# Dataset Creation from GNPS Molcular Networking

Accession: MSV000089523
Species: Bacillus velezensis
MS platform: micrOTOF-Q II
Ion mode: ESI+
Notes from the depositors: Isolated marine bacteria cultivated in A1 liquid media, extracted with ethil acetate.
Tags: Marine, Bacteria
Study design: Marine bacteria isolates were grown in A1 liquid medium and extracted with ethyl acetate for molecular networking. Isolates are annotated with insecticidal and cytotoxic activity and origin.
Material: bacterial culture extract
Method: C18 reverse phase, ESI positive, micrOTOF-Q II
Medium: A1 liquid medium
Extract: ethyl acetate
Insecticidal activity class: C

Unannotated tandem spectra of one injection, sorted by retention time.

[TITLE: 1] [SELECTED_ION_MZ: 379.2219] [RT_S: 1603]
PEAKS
#1 91.047|660
#2 95.056|401
#3 97.029|701
#4 98.982|395
#5 103.049|762
#6 104.057|483
#7 105.061|347
#8 107.050|449
#9 119.081|483
#10 128.065|361
#11 131.041|592
#12 147.043|374
#13 158.105|347
#14 160.047|1000
#15 270.157|749
#16 271.108|789
#17 327.219|517
#18 363.182|354

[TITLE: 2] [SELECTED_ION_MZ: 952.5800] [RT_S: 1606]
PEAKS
#1 105.068|1000
#2 106.071|333
#3 149.086|272
#4 281.190|411
#5 330.191|322
#6 384.292|256
#7 398.787|250
#8 423.294|611
#9 451.021|239
#10 479.277|822
#11 502.317|244
#12 526.247|233
#13 559.281|322
#14 644.392|256
#15 806.892|261
#16 898.653|239
#17 936.457|322
#18 937.554|272

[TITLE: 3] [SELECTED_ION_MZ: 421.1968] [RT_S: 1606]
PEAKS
#1 93.065|22
#2 107.989|23
#3 109.096|23
#4 117.071|40
#5 123.120|24
#6 147.059|24
#7 278.226|37
#8 287.183|22
#9 296.252|25
#10 299.245|63
#11 300.261|47
#12 365.304|33
#13 366.301|43
#14 380.374|20
#15 391.225|20
#16 402.261|23
#17 419.215|158
#18 421.202|1000

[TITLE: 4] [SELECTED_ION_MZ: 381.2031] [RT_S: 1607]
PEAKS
#1 91.052|271
#2 95.054|385
#3 97.025|703
#4 98.977|461
#5 103.057|249
#6 105.069|864
#7 107.049|454
#8 109.104|223
#9 115.055|351
#10 121.057|286
#11 131.057|271
#12 145.098|201
#13 270.014|351
#14 270.158|805
#15 271.095|1000
#16 295.233|370
#17 296.145|183
#18 361.314|183

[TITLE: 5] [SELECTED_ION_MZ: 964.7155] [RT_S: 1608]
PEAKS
#1 115.066|231
#2 288.081|212
#3 291.213|322
#4 299.228|212
#5 359.204|269
#6 395.261|346
#7 407.299|336
#8 421.191|490
#9 423.314|260
#10 435.255|231
#11 441.274|293
#12 465.329|428
#13 509.420|212
#14 600.429|207
#15 727.534|245
#16 948.685|317
#17 949.710|207
#18 964.702|1000

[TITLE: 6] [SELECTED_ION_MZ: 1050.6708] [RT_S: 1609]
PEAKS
#1 326.237|178
#2 328.186|226
#3 342.194|151
#4 360.204|149
#5 366.226|448
#6 368.227|139
#7 370.251|264
#8 441.270|348
#9 459.287|131
#10 479.299|398
#11 481.329|135
#12 575.368|199
#13 592.397|234
#14 681.437|135
#15 683.434|153
#16 685.444|285
#17 695.497|242
#18 1050.661|1000

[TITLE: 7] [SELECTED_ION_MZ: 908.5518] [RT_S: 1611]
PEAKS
#1 105.072|1000
#2 106.067|297
#3 133.082|345
#4 183.084|321
#5 307.956|291
#6 346.250|297
#7 363.182|267
#8 366.221|303
#9 510.349|285
#10 523.449|303
#11 543.912|303
#12 559.441|309
#13 574.143|309
#14 665.353|430
#15 717.368|267
#16 727.546|279
#17 832.419|273
#18 893.542|461

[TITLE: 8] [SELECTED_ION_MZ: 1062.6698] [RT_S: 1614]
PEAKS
#1 463.251|14
#2 471.324|7
#3 594.354|9
#4 707.427|107
#5 708.431|40
#6 709.429|9
#7 746.507|10
#8 747.483|7
#9 818.482|75
#10 819.482|31
#11 820.497|15
#12 836.522|7
#13 949.572|56
#14 950.581|22
#15 951.580|7
#16 1044.654|10
#17 1045.667|6
#18 1062.662|1000

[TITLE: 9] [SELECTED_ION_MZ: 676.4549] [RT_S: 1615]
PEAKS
#1 102.052|56
#2 136.074|212
#3 295.163|1000
#4 296.166|193
#5 382.295|133
#6 383.293|47
#7 545.349|67

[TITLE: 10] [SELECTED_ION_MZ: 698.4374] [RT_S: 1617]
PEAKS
#1 296.165|10
#2 297.174|10
#3 317.127|9
#4 344.316|10
#5 404.270|23
#6 405.271|9
#7 422.288|93
#8 423.289|29
#9 425.185|11
#10 435.292|10
#11 509.453|31
#12 510.469|9
#13 585.350|95
#14 586.343|49
#15 685.497|15
#16 695.465|13
#17 696.485|17
#18 698.431|1000

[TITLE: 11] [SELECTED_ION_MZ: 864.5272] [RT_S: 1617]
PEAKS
#1 105.069|1000
#2 106.068|201
#3 247.130|115
#4 305.014|131
#5 329.186|201
#6 353.192|166
#7 354.401|136
#8 442.276|225
#9 489.278|123
#10 501.283|214
#11 640.474|134
#12 656.380|118
#13 744.419|356
#14 745.489|147
#15 848.497|417
#16 849.481|139
#17 850.490|142
#18 864.529|198

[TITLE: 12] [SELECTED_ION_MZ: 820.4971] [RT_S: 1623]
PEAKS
#1 105.066|1000
#2 106.073|125
#3 329.161|283
#4 330.168|114
#5 365.194|96
#6 403.236|203
#7 419.249|109
#8 421.283|224
#9 423.297|280
#10 425.220|245
#11 477.295|107
#12 595.338|95
#13 699.416|203
#14 700.409|172
#15 803.465|204
#16 804.460|398
#17 805.481|203
#18 820.499|796

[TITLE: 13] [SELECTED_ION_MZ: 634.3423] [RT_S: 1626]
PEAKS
#1 105.068|177
#2 107.073|71
#3 109.089|47
#4 117.069|39
#5 130.036|39
#6 349.243|33
#7 367.214|96
#8 423.308|42
#9 479.270|41
#10 548.272|127
#11 550.255|31
#12 551.282|33
#13 566.267|33
#14 616.324|646
#15 617.339|280
#16 618.327|155
#17 632.421|65
#18 634.343|1000

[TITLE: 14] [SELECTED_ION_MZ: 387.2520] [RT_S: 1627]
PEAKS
#1 91.050|156
#2 103.047|417
#3 105.068|1000
#4 109.095|153
#5 115.054|328
#6 117.073|264
#7 121.060|283
#8 129.068|233
#9 130.070|201
#10 133.092|191
#11 145.101|153
#12 290.148|159
#13 297.141|150
#14 334.301|175
#15 335.233|146
#16 351.219|277
#17 353.251|268
#18 385.298|258

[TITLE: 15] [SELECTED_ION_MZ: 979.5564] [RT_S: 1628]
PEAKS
#1 501.270|1000
#2 502.275|751
#3 503.279|162

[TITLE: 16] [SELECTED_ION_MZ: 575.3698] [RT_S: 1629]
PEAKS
#1 105.075|11
#2 107.076|7
#3 397.328|6
#4 411.276|7
#5 423.294|11
#6 439.305|10
#7 440.220|7
#8 443.332|7
#9 447.293|8
#10 479.303|9
#11 487.284|12
#12 531.383|7
#13 545.850|7
#14 553.216|20
#15 557.414|7
#16 558.273|14
#17 573.336|20
#18 575.366|1000

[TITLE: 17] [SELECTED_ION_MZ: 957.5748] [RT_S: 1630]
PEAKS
#1 461.273|58
#2 479.288|932
#3 480.290|1000
#4 481.291|283
#5 482.290|52

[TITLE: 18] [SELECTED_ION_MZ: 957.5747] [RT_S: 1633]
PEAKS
#1 444.259|53
#2 462.279|58
#3 479.288|996
#4 480.294|1000
#5 481.296|242

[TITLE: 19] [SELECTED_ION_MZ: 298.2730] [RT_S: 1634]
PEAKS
#1 94.056|44
#2 95.085|47
#3 98.059|208
#4 99.054|57
#5 107.093|52
#6 108.081|78
#7 114.086|202
#8 115.034|56
#9 121.066|64
#10 121.964|49
#11 122.091|51
#12 130.074|64
#13 138.124|53
#14 254.243|1000
#15 255.245|107
#16 257.254|59
#17 280.275|74
#18 283.261|55

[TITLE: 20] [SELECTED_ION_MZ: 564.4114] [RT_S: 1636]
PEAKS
#1 91.048|65
#2 93.063|72
#3 105.075|101
#4 261.990|64
#5 264.097|62
#6 276.105|62
#7 291.213|108
#8 293.173|68
#9 309.211|67
#10 345.152|68
#11 384.268|83
#12 425.218|119
#13 469.297|62
#14 515.317|94
#15 544.289|103
#16 549.333|65
#17 562.384|131
#18 564.405|1000

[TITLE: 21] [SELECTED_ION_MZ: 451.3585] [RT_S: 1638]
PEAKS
#1 91.057|370
#2 93.065|481
#3 96.084|319
#4 117.067|311
#5 125.090|333
#6 262.259|385
#7 283.251|333
#8 284.249|370
#9 299.251|585
#10 300.248|304
#11 301.171|281
#12 304.216|341
#13 317.168|304
#14 332.227|296
#15 336.268|281
#16 380.172|341
#17 399.286|363
#18 449.302|1000

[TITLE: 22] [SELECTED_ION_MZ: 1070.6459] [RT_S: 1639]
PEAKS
#1 277.077|94
#2 344.165|65
#3 352.241|118
#4 360.196|244
#5 361.192|69
#6 370.263|104
#7 371.260|68
#8 499.271|109
#9 501.260|126
#10 517.295|111
#11 566.384|73
#12 575.360|98
#13 591.369|82
#14 719.390|86
#15 1033.670|60
#16 1052.663|60
#17 1053.680|60
#18 1070.639|1000

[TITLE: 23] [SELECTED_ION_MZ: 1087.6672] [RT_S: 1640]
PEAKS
#1 352.247|119
#2 360.196|164
#3 411.223|59
#4 475.218|261
#5 481.285|63
#6 499.277|180
#7 517.295|112
#8 588.305|71
#9 711.435|62
#10 719.401|202
#11 720.394|69
#12 1006.634|61
#13 1028.622|219
#14 1029.644|56
#15 1070.635|1000
#16 1071.639|689
#17 1072.633|285
#18 1073.648|74

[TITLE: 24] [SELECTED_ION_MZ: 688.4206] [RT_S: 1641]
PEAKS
#1 105.067|1000
#2 106.066|63
#3 121.063|81
#4 295.148|90
#5 359.210|168
#6 367.223|150
#7 368.227|62
#8 463.264|704
#9 464.268|153
#10 501.271|66
#11 503.313|75
#12 567.329|670
#13 568.337|235
#14 569.339|89
#15 671.375|232
#16 672.407|64
#17 686.447|83
#18 688.411|285

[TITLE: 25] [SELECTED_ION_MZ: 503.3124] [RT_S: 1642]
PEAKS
#1 133.097|28
#2 459.320|46
#3 485.295|51
#4 501.268|620
#5 503.309|1000

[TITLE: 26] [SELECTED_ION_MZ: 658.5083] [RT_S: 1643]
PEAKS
#1 105.063|66
#2 127.025|52
#3 270.028|103
#4 315.296|110
#5 349.209|56
#6 383.253|66
#7 415.258|69
#8 441.198|54
#9 459.269|253
#10 473.286|100
#11 506.294|56
#12 523.252|272
#13 524.263|134
#14 641.476|932
#15 641.677|58
#16 642.477|291
#17 643.461|83
#18 658.510|1000

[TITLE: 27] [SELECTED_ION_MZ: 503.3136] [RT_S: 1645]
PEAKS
#1 459.314|62
#2 485.292|38
#3 501.270|582
#4 503.311|1000

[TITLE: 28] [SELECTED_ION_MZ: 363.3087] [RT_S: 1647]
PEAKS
#1 95.083|262
#2 101.001|169
#3 112.101|279
#4 119.078|273
#5 129.059|209
#6 157.018|244
#7 233.147|326
#8 235.286|250
#9 277.206|215
#10 281.186|209
#11 296.152|215
#12 304.266|174
#13 316.256|174
#14 317.261|622
#15 343.298|203
#16 349.212|221
#17 361.268|1000
#18 363.305|250

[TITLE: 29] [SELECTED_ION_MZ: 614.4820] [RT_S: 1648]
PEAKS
#1 93.063|78
#2 101.061|74
#3 105.084|97
#4 283.178|81
#5 311.247|86
#6 315.284|79
#7 329.160|78
#8 336.304|103
#9 337.217|182
#10 339.215|195
#11 340.220|89
#12 415.252|463
#13 445.303|201
#14 463.318|210
#15 597.451|1000
#16 598.449|295
#17 599.471|126
#18 612.440|77

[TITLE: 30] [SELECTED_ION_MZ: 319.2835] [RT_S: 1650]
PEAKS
#1 91.055|373
#2 105.065|500
#3 107.066|1000
#4 151.081|336
#5 175.053|373
#6 267.153|236
#7 285.242|464
#8 288.236|482
#9 301.963|173
#10 303.106|409
#11 317.122|909
#12 317.345|73
